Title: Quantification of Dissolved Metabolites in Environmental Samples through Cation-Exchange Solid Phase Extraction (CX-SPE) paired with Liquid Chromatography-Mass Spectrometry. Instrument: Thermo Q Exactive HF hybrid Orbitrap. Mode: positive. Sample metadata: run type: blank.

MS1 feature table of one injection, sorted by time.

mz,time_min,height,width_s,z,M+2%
175.098,6.91,2.8e4,127,-,-
141.114,6.91,2.7e4,92,-,-
113.084,6.91,2.5e4,70,-,-
466.991,6.91,2.2e4,32,-,-
177.113,6.91,2.1e4,29,-,-
98.061,6.91,1.9e4,6,-,-
101.108,6.91,1.9e4,5,-,-
289.176,6.93,1.8e4,8,-,-
202.108,6.93,1.7e4,8,-,-
105.045,6.95,1.1e5,8,-,-
211.294,6.95,4.0e4,39,-,-
212.901,6.95,3.7e4,39,-,-
126.077,6.95,3.1e4,5,-,-
475.297,6.95,2.1e4,39,-,-
108.081,6.95,2.1e4,8,-,-
165.139,6.95,2.0e4,10,-,-
178.108,6.95,1.9e4,28,-,-
102.067,6.96,2.6e4,47,-,-
355.102,6.96,2.2e4,9,-,-
397.398,6.96,2.0e4,18,-,-
335.159,6.96,1.7e4,12,-,-
68.462,6.96,1.4e4,6,-,-
396.169,6.98,4.5e4,54,-,-
245.113,6.98,2.5e4,90,-,-
140.959,6.98,1.8e4,15,-,-
209.013,6.98,1.8e4,9,-,-
680.480,6.99,2.1e4,46,-,-
523.232,6.99,2.1e4,8,-,-
102.055,6.99,1.4e4,7,-,-
369.101,7.01,2.6e4,16,-,-
532.439,7.01,2.1e4,16,-,-
319.055,7.01,2.1e4,38,-,-
141.139,7.01,2.0e4,27,-,-
135.044,7.01,2.0e4,8,-,-
371.327,7.01,1.8e4,11,-,-
132.056,7.01,1.8e4,22,-,-
88.022,7.01,1.7e4,8,-,-
167.082,7.01,1.6e4,8,-,-
421.233,7.01,1.6e4,12,-,-
406.204,7.02,2.4e4,18,-,-
